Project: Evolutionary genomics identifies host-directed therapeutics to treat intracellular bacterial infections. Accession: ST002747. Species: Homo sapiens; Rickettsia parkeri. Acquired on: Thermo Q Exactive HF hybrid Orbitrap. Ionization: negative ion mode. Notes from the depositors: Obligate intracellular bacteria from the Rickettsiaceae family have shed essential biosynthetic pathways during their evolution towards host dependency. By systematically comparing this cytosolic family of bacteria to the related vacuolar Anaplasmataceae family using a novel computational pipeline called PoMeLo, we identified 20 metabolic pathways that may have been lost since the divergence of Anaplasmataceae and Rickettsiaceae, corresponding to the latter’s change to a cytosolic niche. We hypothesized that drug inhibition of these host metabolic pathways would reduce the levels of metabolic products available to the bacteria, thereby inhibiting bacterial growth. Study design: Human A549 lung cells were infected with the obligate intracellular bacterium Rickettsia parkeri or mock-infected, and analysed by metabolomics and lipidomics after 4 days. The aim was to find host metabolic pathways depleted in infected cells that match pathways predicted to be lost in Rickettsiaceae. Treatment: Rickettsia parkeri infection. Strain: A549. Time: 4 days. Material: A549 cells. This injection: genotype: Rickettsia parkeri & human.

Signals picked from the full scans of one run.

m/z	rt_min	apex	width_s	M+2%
179.8921	7.04	1.5e5	5	-
220.8530	7.04	1.4e5	5	-
223.8392	7.04	1.3e5	5	-
117.9189	7.04	1.1e5	7	-
64.4562	7.04	1.1e5	6	-
286.8532	7.04	1.0e5	6	-
126.9049	7.05	8.8e5	29	-
253.8267	7.05	8.2e5	7	-
99.9258	7.05	7.0e5	6	-
261.8129	7.05	6.6e5	6	-
173.9260	7.05	3.9e5	8	-
129.0556	7.05	2.8e5	8	-
145.9235	7.05	2.7e5	6	-
233.1546	7.05	2.5e5	32	-
113.9261	7.05	1.7e5	7	-
64.4552	7.05	1.5e5	7	-
120.9075	7.05	1.2e5	5	-
298.8069	7.05	1.2e5	13	-
142.9288	7.05	1.1e5	10	-
228.0698	7.05	1.1e5	12	-
294.8507	7.05	1.0e5	5	-
115.0400	7.05	1.0e5	15	-
187.0377	7.07	4.5e5	5	-
197.7557	7.07	6.9e5	3	-
195.8150	7.07	6.3e5	3	-
217.8654	7.07	5.1e5	17	-
127.8700	7.07	3.4e5	6	-
211.8307	7.07	2.4e5	5	-
197.0666	7.07	1.4e5	3	-
159.8600	7.07	1.3e5	5	-
151.0610	7.07	1.2e5	4	-
177.8448	7.07	1.1e5	6	-
126.8807	7.07	1.0e5	5	-
195.7618	7.08	6.2e5	7	-
125.8730	7.08	5.4e5	5	-
203.8442	7.08	4.7e5	5	-
199.8090	7.08	4.4e5	3	-
161.8497	7.08	3.9e5	5	-
184.8683	7.08	3.9e5	7	-
195.8215	7.08	3.7e5	11	-
163.8468	7.08	3.4e5	5	-
195.8192	7.08	3.1e5	5	-
189.0347	7.08	1.8e5	8	-
206.8397	7.08	1.6e5	3	-
208.8368	7.08	1.3e5	5	-
190.8609	7.08	1.2e5	13	-
197.8252	7.08	1.1e5	12	-
93.0079	7.09	1.3e5	33	-
316.7226	7.09	1.3e5	9	-
197.8573	7.10	6.5e5	5	-
122.8940	7.10	1.6e5	5	-
202.8024	7.10	1.4e5	4	-
165.8438	7.10	1.0e5	6	-
181.8374	7.10	1.0e6	6	-
195.8600	7.10	5.4e5	6	-
182.8711	7.10	5.3e5	9	-
195.7587	7.10	4.7e5	4	-
197.7993	7.10	3.7e5	5	-
197.7972	7.10	3.3e5	7	-
199.8546	7.10	3.1e5	4	-
183.8343	7.10	3.0e5	6	-
102.9568	7.10	3.0e5	14	-
199.7512	7.10	2.9e5	4	-
195.8003	7.10	2.5e5	10	-
138.8813	7.10	1.5e5	7	-
195.8246	7.10	1.1e5	6	-
186.8655	7.10	1.0e5	9	-
179.8403	7.11	9.2e5	6	-
121.0294	7.11	1.2e5	19	-
197.7583	7.12	6.6e5	2	-
195.8636	7.12	3.3e5	3	-
170.9021	7.13	2.2e5	21	-
199.8734	7.13	2.0e5	6	-
201.8705	7.14	1.1e5	10	-
162.8021	7.15	1.3e5	6	-
301.8628	7.16	2.6e5	22	-
292.9256	7.16	1.5e5	3	-
223.0771	7.16	1.2e5	3	-
240.1038	7.17	1.0e6	3	-
290.9287	7.17	1.4e5	3	-
75.0087	7.18	5.8e5	25	-
261.8922	7.18	4.8e5	16	-
160.8804	7.18	1.8e5	8	-
187.9417	7.18	1.4e5	5	-
215.8683	7.19	7.2e5	15	-
263.8893	7.19	3.3e5	11	-
130.0872	7.19	3.0e5	4	-
283.0783	7.19	1.8e5	3	-
220.0826	7.19	1.2e5	5	-
189.0348	7.19	3.5e5	2	-
187.0378	7.20	8.3e5	3	-
299.8660	7.20	8.1e5	17	-
282.0844	7.20	8.1e5	4	-
318.0609	7.20	6.3e5	4	36
197.7558	7.20	5.3e5	3	-
195.7597	7.20	4.5e5	3	-
199.7520	7.20	2.6e5	3	-
160.8053	7.20	1.7e5	13	-
199.8158	7.20	1.4e5	5	-
255.7455	7.20	1.2e5	5	-
601.1528	7.20	1.2e5	2	-
189.0404	7.20	1.1e5	4	-
151.0611	7.21	2.4e5	4	-
197.0666	7.21	2.0e5	3	-
183.0426	7.21	2.0e5	6	-
152.0483	7.21	1.1e5	3	-
162.0771	7.21	1.0e5	3	-
297.8690	7.22	7.8e5	17	-
91.0192	7.23	2.5e5	13	-
199.8556	7.23	2.1e5	5	-
235.9260	7.23	1.8e5	24	-
90.9886	7.23	1.3e5	3	-
192.9001	7.23	1.2e5	22	-
247.1122	7.23	2.8e5	3	-
180.9730	7.24	1.0e5	6	-
304.0972	7.25	1.0e5	4	-
257.7449	7.26	1.3e5	7	-
235.1087	7.26	1.3e5	6	-
215.1400	7.27	6.1e5	3	-
232.0648	7.27	1.7e5	5	-
255.7471	7.27	1.4e5	4	-
285.0938	7.29	5.4e5	4	-
336.0912	7.29	2.9e5	3	-
348.9601	7.29	1.8e5	3	-
332.0076	7.29	1.5e5	4	-
334.0047	7.29	1.3e5	3	-
384.9368	7.29	1.2e5	4	-
199.7557	7.29	1.0e5	3	-
320.0751	7.30	2.7e5	4	-
346.9631	7.30	2.3e5	4	-
64.5191	7.30	1.7e5	4	-
382.9397	7.30	1.6e5	3	-
340.0339	7.30	1.6e5	4	-
134.0471	7.30	1.4e5	28	-
64.5202	7.30	1.3e5	4	-
342.0364	7.30	1.2e5	3	-
162.8790	7.32	1.6e5	5	-
162.8028	7.32	1.5e5	3	-
160.8804	7.32	2.1e5	3	-
182.8964	7.32	1.0e5	17	-
94.9250	7.33	5.7e5	19	-
180.8995	7.33	3.3e5	16	-
190.9284	7.34	5.8e5	20	-
170.8707	7.34	3.4e5	19	-
146.0457	7.34	2.8e5	4	-
146.9385	7.34	2.5e5	16	-
126.8808	7.34	2.2e5	7	-
317.8301	7.34	2.2e5	9	-
105.0192	7.34	2.0e5	9	-
169.8338	7.34	5.4e5	12	-
265.8508	7.34	4.3e5	16	-
161.8424	7.34	3.5e5	16	-
267.8479	7.34	3.1e5	17	-
171.8314	7.34	3.0e5	7	-
172.8677	7.34	2.4e5	15	-
190.0721	7.34	2.3e5	9	-
162.8765	7.34	2.1e5	7	-
255.8962	7.34	1.6e5	7	-
232.8536	7.34	1.6e5	12	-
257.8942	7.34	1.4e5	7	-
98.9719	7.34	1.2e5	12	-
234.8505	7.34	1.2e5	5	-
162.8469	7.34	1.2e5	5	-
255.8378	7.34	1.0e5	5	-
505.9885	7.34	1.0e5	7	-
167.8366	7.35	4.7e5	11	-
215.8767	7.35	1.9e5	7	-
255.7444	7.35	1.3e5	5	-
138.8601	7.35	1.3e5	7	-
257.7403	7.35	1.2e5	7	-
96.9221	7.35	1.2e5	8	-
136.9097	7.35	1.1e5	10	-
158.8466	7.36	9.1e5	15	-
160.0614	7.36	4.5e5	4	-
123.9019	7.36	1.7e5	16	-
92.9280	7.37	7.7e5	20	-
315.8333	7.37	3.0e5	6	-
187.8609	7.37	3.9e5	7	-
154.9281	7.37	2.8e5	7	-
189.8580	7.37	2.5e5	7	-
221.9027	7.37	2.1e5	8	-
128.8780	7.37	1.2e5	10	-
177.9030	7.37	1.1e5	7	-
252.9942	7.38	1.1e5	5	-
125.8730	7.38	1.0e5	2	-
136.8630	7.39	6.5e5	10	-
257.0626	7.39	2.1e5	6	-
96.9696	7.39	1.0e6	15	-
258.0566	7.39	7.9e5	5	-
232.9313	7.39	1.9e5	4	-
283.0784	7.39	1.5e5	3	-
142.9816	7.39	1.2e5	10	-
229.9370	7.39	1.2e5	2	-
187.9417	7.40	2.6e5	3	-
320.0921	7.40	2.5e5	3	-
187.0724	7.40	1.9e5	2	-
245.1142	7.40	1.6e5	3	-
242.0519	7.41	2.1e5	2	-
148.0437	7.41	1.5e5	5	-
156.0939	7.41	1.0e5	5	-
293.0489	7.41	2.8e5	2	-
164.9569	7.41	1.8e5	3	-
225.0615	7.42	1.0e6	2	-
266.0881	7.42	6.1e5	2	-
442.8941	7.42	4.4e5	2	-
113.0243	7.42	2.6e5	2	-
119.0348	7.42	2.2e5	10	-
161.0455	7.42	2.0e5	2	-
71.0138	7.42	1.4e5	2	-
143.0349	7.42	1.3e5	4	-
101.0244	7.42	1.2e5	6	-
651.8709	7.43	1.2e5	3	-
685.8646	7.43	1.1e5	2	-
80.9749	7.44	8.9e5	4	-
112.9805	7.44	7.7e5	1	-
114.9897	7.45	1.2e6	2	-
139.0512	7.47	2.4e5	4	-
132.9233	7.47	1.8e5	10	-
170.9441	7.48	3.7e5	9	-
719.8586	7.48	1.2e5	6	-
306.9190	7.48	7.4e5	11	-
826.8549	7.48	5.1e5	32	-
180.9274	7.48	4.1e5	3	-
861.3492	7.48	1.9e5	4	-
68.9956	7.49	3.1e5	3	-
112.9928	7.50	9.3e5	3	-
112.9763	7.50	6.3e5	2	-
317.0462	7.50	2.4e5	4	-
376.9035	7.50	1.8e5	10	-
657.3872	7.52	3.3e5	7	-
308.9161	7.52	2.7e5	6	-
302.6977	7.52	2.3e5	4	-
238.9316	7.53	8.5e5	9	-
112.6476	7.53	4.0e5	4	-
623.3932	7.53	2.5e5	8	-
96.2362	7.53	2.3e5	11	-
72.9884	7.53	1.4e5	13	-
758.8669	7.54	1.1e6	12	-
622.8918	7.54	1.0e6	11	-
62.2405	7.54	6.8e5	24	-
62.2415	7.54	4.6e5	24	-
79.2389	7.54	3.8e5	13	-
96.2343	7.54	2.6e5	23	-
113.2311	7.54	2.0e5	7	-
172.9411	7.54	1.8e5	9	-
374.9067	7.55	5.0e5	7	-
79.2374	7.55	4.8e5	14	-
691.3811	7.55	4.5e5	8	-
793.3621	7.55	2.8e5	6	-
240.9287	7.55	2.6e5	9	-
65.4341	7.55	2.2e5	9	-
827.3558	7.55	1.9e5	9	-
895.3423	7.55	1.8e5	12	-
554.9040	7.55	1.7e5	7	-
65.4350	7.55	1.7e5	9	-
130.2288	7.55	1.4e5	9	-
80.5426	7.55	1.0e5	6	-
113.2319	7.55	1.6e5	25	-
725.3746	7.57	3.6e5	9	-
317.0467	7.57	3.0e5	5	-
861.3489	7.57	2.7e5	5	-
180.9821	7.57	2.7e5	2	-
759.3686	7.57	2.5e5	15	-
384.8022	7.58	1.6e5	3	-
115.9203	7.58	1.3e5	5	-
316.9258	7.58	2.7e5	3	-
249.0291	7.59	5.1e5	13	-
181.0158	7.59	3.9e5	13	-
68.9955	7.59	2.9e5	2	-
520.8865	7.59	1.5e5	3	-
113.3249	7.60	4.2e5	7	-
861.8507	7.60	2.2e5	22	-
93.0079	7.61	1.1e5	3	-
268.1036	7.63	2.7e5	4	-
222.0981	7.63	7.2e5	6	-
112.9773	7.64	6.2e5	5	-
317.0550	7.64	2.9e5	6	-
82.9719	7.67	1.1e5	5	-
225.0615	7.68	1.2e5	2	-
115.9204	7.70	1.4e5	3	-
691.8815	7.70	1.4e5	8	-
302.6974	7.71	2.2e5	2	-
894.8422	7.71	4.7e5	8	-
248.8847	7.71	4.1e5	1	-
827.3555	7.71	2.1e5	7	-
91.0192	7.71	1.7e5	10	-
249.0338	7.72	5.8e5	8	-
84.0091	7.72	1.0e5	5	-
248.8912	7.72	5.1e5	2	-
180.9301	7.72	3.9e5	2	-
316.8481	7.72	2.9e5	2	-
68.9956	7.72	2.7e5	4	-
384.8013	7.72	1.5e5	2	-
90.9883	7.72	1.4e5	2	-
113.3248	7.75	1.9e5	5	-
180.9824	7.77	2.8e5	10	-
384.7953	7.77	1.6e5	4	-
182.9770	7.77	5.2e5	25	-
249.0295	7.78	4.9e5	8	-
68.9956	7.78	3.1e5	4	-
317.0471	7.78	3.0e5	8	-
128.9594	7.78	2.4e5	9	-
181.0194	7.79	4.8e5	4	-
157.0117	7.79	2.3e5	20	-
116.0353	7.79	1.3e5	7	-
115.9204	7.79	1.1e5	5	-
180.9637	7.79	2.6e5	13	-
187.1087	7.79	2.0e5	9	-
242.0282	7.79	1.6e5	8	-
228.0804	7.79	1.1e5	8	-
316.0413	7.80	1.6e5	6	-
196.0226	7.81	5.2e5	10	-
249.0363	7.81	3.7e5	3	-
248.0540	7.81	2.2e5	8	-
399.9851	7.81	1.1e5	8	-
259.9821	7.83	1.4e5	6	-
317.0536	7.83	4.0e5	8	-
68.9956	7.83	3.0e5	6	-
316.9693	7.83	2.2e5	3	-
385.0765	7.83	1.8e5	6	-
201.0541	7.83	1.3e5	8	-
65.4350	7.83	1.0e5	9	-
180.9297	7.84	3.7e5	6	-
84.9907	7.84	3.7e5	29	-
191.9947	7.84	3.4e5	8	-
278.1146	7.84	3.3e5	5	-
264.0101	7.84	2.8e5	8	-
384.7998	7.84	1.4e5	5	-
113.2333	7.84	1.1e5	10	-
331.9976	7.85	2.1e5	8	-
346.1019	7.85	2.1e5	3	-
146.0457	7.86	1.1e5	3	-
124.0073	7.87	8.5e5	9	-
179.0560	7.87	6.7e5	9	-
182.0749	7.87	3.3e5	10	-
97.0118	7.87	2.4e5	3	-
119.0347	7.87	1.2e5	5	-
623.3934	7.88	1.2e5	6	-
128.0352	7.89	1.2e6	10	-
225.0615	7.89	6.4e5	7	-
174.0406	7.89	4.6e5	6	-
248.8873	7.89	3.5e5	4	-
316.8427	7.89	2.2e5	3	-
520.8866	7.89	1.0e5	5	-
227.0772	7.89	1.2e6	9	-
217.1192	7.89	4.2e5	4	-
133.0665	7.89	3.1e5	9	-
90.9874	7.89	2.4e5	16	-
285.1067	7.89	2.2e5	3	-
187.9997	7.89	2.0e5	6	-
128.9594	7.90	2.0e5	5	-
249.0308	7.91	3.6e5	3	-
120.0124	7.91	1.0e5	3	-
249.0352	7.94	1.3e5	1	-
247.0395	7.96	1.4e5	3	-
173.0930	7.96	1.0e6	3	-
126.9049	7.96	6.6e5	8	-
266.9888	7.96	2.2e5	6	-
241.0804	7.96	1.1e5	3	-
96.9696	7.97	9.8e5	1	-
394.8907	7.97	6.0e5	7	10
462.8784	7.97	2.0e5	7	23
530.8656	7.97	1.9e5	6	-
598.8535	7.97	1.3e5	5	-
442.8940	7.97	1.2e5	9	-
510.8812	7.97	1.1e5	9	-
399.2726	7.98	2.2e5	4	-
166.9750	7.99	1.9e5	6	-
199.0013	7.99	7.3e5	5	-
123.9019	7.99	2.1e5	7	-
138.8600	7.99	1.2e5	8	-
258.1458	8.00	4.3e5	3	-
326.9032	8.00	3.4e5	9	-
384.8620	8.00	1.1e5	6	-
136.8628	8.01	8.9e5	7	-
360.1777	8.01	1.1e5	3	-
259.1299	8.02	8.0e5	3	-
305.0789	8.03	4.4e5	3	4
112.9629	8.03	2.1e5	2	-
373.0662	8.03	1.4e5	3	-
441.0537	8.03	1.1e5	3	-
91.0191	8.03	2.3e5	2	-
170.8707	8.04	1.4e5	4	-
112.9647	8.04	1.6e5	2	-
220.0074	8.06	1.3e5	5	-
88.0404	8.07	1.3e6	1	-
203.0173	8.07	7.5e5	8	-
285.1067	8.07	2.9e5	4	-
130.0621	8.07	1.2e6	3	-
129.9757	8.07	3.1e5	11	-
91.0056	8.07	1.7e5	3	-
402.0118	8.07	1.1e5	3	-
192.9895	8.07	1.1e5	3	-
175.9998	8.08	7.0e5	3	-
198.0495	8.08	6.3e5	3	-
173.0930	8.08	2.9e5	3	-
266.0374	8.08	2.0e5	3	-
334.0245	8.08	1.7e5	3	-
311.9748	8.08	1.0e5	3	-
261.0285	8.09	1.0e6	3	5
